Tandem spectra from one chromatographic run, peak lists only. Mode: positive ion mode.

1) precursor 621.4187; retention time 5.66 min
main peaks (over 15%): m/z 621.420
other peaks (up to 15%): m/z 129.055,131.003,137.074,169.101,191.136,236.081,254.145,294.869,341.188,369.964,413.260,436.147,447.117,499.270,509.270,534.059,564.248

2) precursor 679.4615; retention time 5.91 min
main peaks (over 15%): m/z 679.462
other peaks (up to 15%): m/z 167.023,224.935,229.150,298.083,321.166,330.983,338.081,370.166,422.177,470.802,492.042,499.265,512.018,520.324,543.299,613.012,673.533

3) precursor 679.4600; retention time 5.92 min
main peaks (over 15%): m/z 679.457
other peaks (up to 15%): m/z 131.007,142.961,159.089,195.138,199.026,283.143,293.352,306.913,328.997,355.190,390.962,418.001,441.426,511.092,535.915,615.150,673.353

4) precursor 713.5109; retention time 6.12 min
main peaks (over 15%): m/z 282.280,299.307,300.308
other peaks (up to 15%): m/z 71.888,265.938,272.822,283.286,297.290,298.293,299.363,301.313,301.370,331.027,427.102,437.191,438.195,454.215,485.100

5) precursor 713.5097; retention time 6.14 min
main peaks (over 15%): m/z 282.279,299.306,300.308
other peaks (up to 15%): m/z 129.062,176.078,178.001,272.117,280.268,283.282,287.903,297.288,299.818,301.311,354.172,365.009,378.663,437.196,615.008

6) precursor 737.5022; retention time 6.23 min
main peaks (over 15%): m/z 323.305,437.194,438.193,737.502
other peaks (up to 15%): m/z 104.085,124.122,155.025,206.065,274.173,281.133,306.281,324.304,327.211,353.020,437.266,439.197,531.750,577.523

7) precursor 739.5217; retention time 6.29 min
main peaks (over 15%): m/z 308.289,325.322,437.199,737.503
other peaks (up to 15%): m/z 183.127,267.148,308.318,326.328,412.112,414.274,423.027,494.939,496.418,520.365,631.613,640.432,678.014,739.521

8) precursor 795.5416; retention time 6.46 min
main peaks (over 15%): m/z 122.942,134.023,730.690,795.544
other peaks (up to 15%): m/z 117.090,131.005,159.066,166.977,349.251,411.092,444.879,502.050,513.085,560.871,560.998,598.301,637.949,707.010

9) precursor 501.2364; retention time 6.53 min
main peaks (over 15%): m/z 317.144,318.138,335.155,335.203,336.157,353.162,354.161,409.190
other peaks (up to 15%): m/z 121.097,225.106,270.136,312.135,358.199,360.164,377.156,409.244,411.198,481.107

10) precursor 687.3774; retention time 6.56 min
main peaks (over 15%): m/z 335.153,353.164,409.190,410.194
other peaks (up to 15%): m/z 169.131,188.111,226.902,230.754,241.293,317.141,319.170,397.043,411.179,413.262,541.286,549.149,595.328,685.484

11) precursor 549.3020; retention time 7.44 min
main peaks (over 15%): m/z 104.995,233.112,379.172,380.176,549.295
other peaks (up to 15%): m/z 149.026,149.133,165.090,177.117,196.764,197.132,215.094,247.208,248.084,283.170,380.344,397.178,437.210

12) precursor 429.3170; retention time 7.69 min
main peaks (over 15%): m/z 429.315
other peaks (up to 15%): m/z 119.049,147.061,149.069,162.008,193.081,223.046,240.934,243.208,267.054,283.695,311.300,312.145,339.218,351.174,371.031,373.209,427.200

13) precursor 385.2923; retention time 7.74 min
main peaks (over 15%): m/z 324.327,385.292
other peaks (up to 15%): m/z 77.007,93.066,145.048,147.117,148.996,150.100,153.069,167.036,179.991,226.031,255.303,325.323,326.356,341.195,383.222,383.323

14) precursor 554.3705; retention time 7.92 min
main peaks (over 15%): m/z 117.959,164.925,188.040,197.101,199.138,211.155,235.126,341.055,357.185,378.234,389.921,422.341,448.305,450.844,476.305,505.334,552.322,554.363

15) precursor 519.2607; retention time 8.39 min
main peaks (over 15%): m/z 519.260
other peaks (up to 15%): m/z 116.985,117.957,188.965,235.205,251.044,263.102,276.162,286.999,307.116,321.177,349.276,364.174,406.983,417.290,472.270,483.324,502.437

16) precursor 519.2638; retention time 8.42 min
main peaks (over 15%): m/z 193.120,307.104,363.176,513.194,519.261
other peaks (up to 15%): m/z 109.103,111.082,119.980,176.071,209.107,251.045,251.156,304.217,347.226,367.666,409.257,429.254,478.325

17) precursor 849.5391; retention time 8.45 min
main peaks (over 15%): m/z 497.283,519.259,520.270,521.274
other peaks (up to 15%): m/z 299.261,314.359,320.270,378.157,421.003,464.132,464.989,481.465,493.319,521.319,729.118,769.420,801.149,808.005

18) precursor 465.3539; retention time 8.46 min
main peaks (over 15%): m/z 368.347,465.352
other peaks (up to 15%): m/z 95.085,135.928,151.073,167.116,191.004,201.163,202.898,243.174,306.148,311.294,328.323,353.234,354.239,403.302,424.067,427.241

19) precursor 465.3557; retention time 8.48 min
main peaks (over 15%): m/z 311.291,465.353
other peaks (up to 15%): m/z 80.950,102.091,123.120,177.087,203.961,239.142,281.059,296.236,329.224,339.248,344.150,353.233,354.241,368.352,388.729,447.041

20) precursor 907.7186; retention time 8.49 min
main peaks (over 15%): m/z 465.355,466.358
other peaks (up to 15%): m/z 176.068,195.011,216.917,242.288,260.946,317.004,447.142,456.051,461.424,462.454,466.436,467.354,582.789,595.537,701.376,793.020

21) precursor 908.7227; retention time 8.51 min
main peaks (over 15%): m/z 465.355,466.360
other peaks (up to 15%): m/z 163.083,246.056,299.258,325.273,334.131,353.267,362.704,387.247,408.975,463.687,467.364,468.371,497.291,497.380,536.869,763.504

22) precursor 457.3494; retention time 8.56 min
main peaks (over 15%): m/z 457.350
other peaks (up to 15%): m/z 141.021,149.091,153.086,155.110,175.030,184.888,199.099,233.155,242.849,262.800,278.785,327.219,331.226,345.771,369.219,419.287,430.135

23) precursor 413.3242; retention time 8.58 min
main peaks (over 15%): m/z 413.325
other peaks (up to 15%): m/z 102.091,107.086,131.012,133.033,140.071,160.156,239.127,261.255,275.122,286.959,299.252,324.230,327.074,341.320,357.232,365.128,375.178

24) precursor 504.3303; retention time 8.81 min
main peaks (over 15%): m/z 190.122,236.127,254.137,332.182,444.309,445.317,504.329
other peaks (up to 15%): m/z 145.105,162.147,191.119,208.137,216.103,218.117,331.170,388.245,442.288,501.801,502.320

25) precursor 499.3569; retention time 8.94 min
main peaks (over 15%): m/z 335.219,499.362
other peaks (up to 15%): m/z 158.964,183.106,183.135,183.908,184.888,205.127,252.127,256.161,340.241,341.195,347.892,360.213,387.228,442.289,460.264,492.047

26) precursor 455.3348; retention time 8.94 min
main peaks (over 15%): m/z 455.335
other peaks (up to 15%): m/z 81.066,99.043,181.051,186.927,195.136,242.183,247.762,261.117,268.183,279.967,299.258,321.241,345.180,350.984,353.166,452.323,453.295

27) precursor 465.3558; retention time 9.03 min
main peaks (over 15%): m/z 465.357
other peaks (up to 15%): m/z 95.085,121.108,135.130,165.153,188.111,190.120,214.127,221.124,235.129,250.138,271.154,278.144,306.212,345.243,351.189,353.229,354.240

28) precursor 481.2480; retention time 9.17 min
main peaks (over 15%): m/z 184.896,425.182,481.247
other peaks (up to 15%): m/z 155.087,157.072,159.081,160.086,169.132,176.036,198.096,202.941,254.094,264.151,275.082,282.067,313.158,381.345,415.020

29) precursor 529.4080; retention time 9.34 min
main peaks (over 15%): m/z 165.065,185.079,529.405
other peaks (up to 15%): m/z 139.076,151.110,167.052,184.888,188.094,190.907,272.310,294.883,337.858,399.260,447.226,449.305,515.434,526.350,527.304

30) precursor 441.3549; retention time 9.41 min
main peaks (over 15%): m/z 441.356
other peaks (up to 15%): m/z 127.132,132.985,135.047,183.009,186.109,195.931,204.115,217.043,247.121,259.094,266.087,284.154,284.808,300.787,381.205,403.294,438.512

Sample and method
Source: Pseudomonas aeruginosa
Acquired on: maXis
Study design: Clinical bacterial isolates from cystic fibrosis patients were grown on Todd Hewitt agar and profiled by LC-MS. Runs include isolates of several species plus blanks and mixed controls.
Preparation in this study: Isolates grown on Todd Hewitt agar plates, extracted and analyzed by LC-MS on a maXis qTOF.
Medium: Todd Hewitt agar
Material: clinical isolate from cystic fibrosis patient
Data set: CF Strains Todd Hewitt Agar
